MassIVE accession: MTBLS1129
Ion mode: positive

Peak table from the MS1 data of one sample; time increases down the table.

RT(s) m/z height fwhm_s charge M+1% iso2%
147 504.932 2.2e3 3 - - -
147 534.270 2.0e3 3 - - -
147 357.076 1.9e3 32 - - -
147 257.975 1.2e4 5 - - -
147 256.954 3.0e3 4 - - -
147 195.962 2.9e3 4 - - -
147 504.938 2.7e3 3 3 139 -
147 225.109 2.1e3 8 - - -
148 316.211 2.8e3 2 - - -
148 216.086 1.9e3 3 - - -
148 201.110 2.9e3 3 - - -
148 406.555 2.7e3 2 3 71 -
148 612.938 2.6e3 2 3 75 -
148 249.918 2.2e3 3 - - -
148 299.897 1.9e3 14 - - -
148 219.899 1.9e3 2 - - -
149 506.522 2.3e3 2 - - -
149 308.953 2.3e3 4 - - -
149 506.267 2.1e3 2 2 65 -
149 434.872 1.9e3 2 3 77 -
149 458.583 3.5e3 2 3 61 -
149 167.549 3.5e3 36 - - -
149 147.033 2.2e3 4 - - -
149 307.937 2.0e3 3 - - -
149 301.118 9.9e3 4 1 12 -
149 275.987 2.7e3 2 - - -
149 384.772 1.2e4 2 2 47 -
149 768.532 2.4e3 2 1 47 -
149 278.027 2.2e3 32 - - -
150 213.983 5.5e3 3 - - -
150 258.130 3.6e3 12 - - -
150 477.562 3.1e3 2 3 68 -
150 279.092 6.9e3 61 - - -
150 520.242 5.3e3 3 3 76 -
150 760.885 5.0e3 3 2 78 -
150 146.029 3.0e3 74 - - -
150 779.856 2.3e3 3 2 93 -
150 245.917 2.3e3 4 - - -
150 229.945 1.9e3 2 - - -
150 195.958 2.7e3 4 - - -
150 188.067 2.3e3 3 - - -
150 771.874 2.1e3 2 2 87 -
150 219.896 1.9e3 3 - - -
151 269.126 9.7e3 2 1 16 -
151 285.100 2.9e3 3 - - -
151 230.138 1.9e3 5 - - -
151 448.838 1.2e4 3 - - -
151 194.154 1.2e4 50 - - -
151 188.919 9.3e3 1 - - -
151 88.023 9.3e3 1 - - -
151 151.035 7.2e3 116 - - -
151 368.846 6.7e3 4 - - -
151 120.081 5.9e3 2 - - -
151 100.111 5.2e3 1 - - -
151 77.038 4.3e3 2 - - -
151 229.143 3.0e3 5 - - -
151 361.868 2.7e3 3 - - -
151 250.939 2.6e3 2 - - -
151 165.981 2.5e3 5 - - -
151 334.853 2.4e3 2 - - -
152 585.373 1.1e4 2 1 31 -
152 293.190 3.5e3 2 - - -
152 402.168 2.4e3 2 2 33 -
152 364.185 2.2e3 3 - - -
152 392.928 6.8e3 2 - - -
152 258.130 2.9e3 3 - - -
152 308.958 2.2e3 7 - - -
152 392.676 8.7e3 2 2 33 -
152 784.345 3.5e3 3 2 82 -
152 517.910 3.0e3 2 3 89 -
152 536.216 2.8e3 2 3 53 -
152 695.346 2.7e3 2 - - -
152 245.917 2.6e3 2 - - -
152 556.682 2.5e3 2 - - -
152 249.915 2.3e3 5 - - -
152 695.096 2.3e3 2 2 110 -
152 518.573 2.2e3 2 - - -
152 530.555 2.0e3 1 3 74 -
152 295.127 2.0e3 2 - - -
152 490.212 1.9e3 2 3 69 -
153 396.874 7.8e3 2 3 60 -
153 218.974 3.5e3 58 - - -
153 236.992 3.3e3 3 - - -
153 556.481 3.2e3 2 - - -
153 594.802 2.3e3 2 2 65 -
153 397.203 3.5e3 3 - - -
153 144.999 3.2e3 4 - - -
153 820.904 2.0e3 2 - - -
153 130.158 6.5e3 3 1 12 -
153 263.138 2.0e3 3 - - -
154 165.046 4.6e3 70 - - -
154 365.155 2.9e3 2 - - -
154 307.910 1.9e3 2 - - -
154 257.975 1.2e4 29 - - -
154 279.133 7.7e3 2 - - -
154 147.090 5.8e3 3 1 15 -
154 241.995 3.1e3 4 - - -
154 519.249 5.2e3 3 2 52 -
154 526.363 2.3e3 2 2 50 -
154 275.984 2.2e3 4 - - -
155 547.760 4.3e3 2 2 60 -
155 249.918 2.5e3 3 - - -
155 463.911 2.4e3 1 3 69 -
155 216.086 2.0e3 4 - - -
155 491.752 4.5e3 2 2 39 -
155 263.928 2.8e3 23 - - -
155 236.070 3.6e3 6 - - -
155 195.961 3.3e3 10 - - -
155 236.989 3.1e3 3 - - -
155 168.023 3.0e3 47 - - -
155 245.914 2.8e3 5 - - -
155 358.198 2.8e3 2 - - -
156 246.170 4.6e3 3 - - -
156 660.922 3.1e3 2 - - -
156 583.280 2.3e3 3 2 66 -
156 679.217 2.2e3 2 - - -
156 621.324 6.9e3 2 - - -
156 660.773 4.0e3 3 - - -
156 770.735 3.9e3 3 - - -
156 271.916 3.7e3 7 - - -
156 770.570 3.4e3 2 3 99 -
156 661.057 2.9e3 2 - - -
156 771.068 2.3e3 2 - - -
156 174.054 2.2e3 6 - - -
156 715.497 2.1e3 2 - - -
156 621.824 2.1e3 3 - - -
156 993.100 1.9e3 2 - - -
156 715.360 1.9e3 2 - - -
157 448.188 1.3e4 3 3 65 -
157 828.422 1.2e4 3 - - -
157 710.364 9.8e3 3 - - -
157 456.234 9.1e3 3 2 58 -
157 621.318 7.8e3 3 - - -
157 709.652 6.9e3 2 1 42 -
157 621.447 6.9e3 3 - - -
157 993.505 6.7e3 2 - - -
157 621.195 6.4e3 3 2 56 -
157 993.705 6.2e3 3 - - -
157 710.506 5.6e3 3 - - -
157 993.298 5.5e3 2 1 25 -
157 621.573 5.3e3 3 - - -
157 827.760 4.7e3 2 1 75 -
157 993.907 4.6e3 3 - - -
157 834.413 3.6e3 3 3 77 -
157 994.103 3.2e3 2 - - -
157 663.794 2.9e3 3 2 84 -
157 258.130 2.9e3 8 - - -
157 660.630 2.8e3 3 - - -
157 229.139 2.8e3 15 - - -
157 834.245 2.7e3 3 3 138 -
157 679.067 2.6e3 2 - - -
157 792.078 2.4e3 3 - - -
157 792.255 2.3e3 2 - - -
157 578.299 2.1e3 3 - - -
157 578.176 2.0e3 3 - - -
157 679.354 2.0e3 3 - - -
157 621.065 1.9e3 2 - - -
157 207.148 1.0e4 3 1 12 -
157 671.779 6.1e3 3 2 61 -
157 460.837 3.5e3 3 3 59 -
157 258.133 2.9e3 3 - - -
157 240.965 2.2e3 2 - - -
157 690.749 2.1e3 3 2 59 -
157 308.953 2.1e3 26 - - -
157 147.035 2.4e3 3 - - -
157 299.892 2.0e3 10 - - -
158 177.138 3.8e3 5 - - -
158 255.006 2.6e3 3 - - -
158 442.590 4.0e3 2 3 85 -
158 574.497 2.4e3 2 - - -
158 733.845 2.4e3 2 2 71 -
158 299.897 2.1e3 8 - - -
158 260.925 2.1e3 27 - - -
158 574.696 2.0e3 2 - - -
159 145.002 3.4e3 10 - - -
159 111.009 2.0e3 105 - - -
159 190.089 2.4e3 2 - - -
159 494.775 3.8e3 3 - - -
159 263.925 2.2e3 2 - - -
159 308.959 1.9e3 3 - - -
159 390.805 1.9e3 2 - - -
160 371.228 7.6e3 2 1 17 -
160 236.073 3.4e3 8 - - -
160 594.105 3.3e3 3 - - -
160 362.242 2.9e3 3 - - -
160 594.311 2.6e3 3 - - -
160 409.180 2.0e3 2 - - -
160 742.389 1.9e3 2 - - -
160 593.907 4.2e3 3 - - -
160 593.707 3.6e3 2 - - -
160 245.914 2.8e3 5 - - -
160 124.041 2.7e3 52 - - -
160 258.133 2.7e3 3 - - -
160 742.131 1.9e3 3 2 62 -
161 169.045 8.1e3 150 - - -
161 336.194 4.6e3 3 - - -
161 387.155 4.3e3 3 - - -
161 850.546 2.0e3 3 1 61 -
161 474.251 1.8e3 3 - - -
161 814.918 4.0e3 3 2 80 -
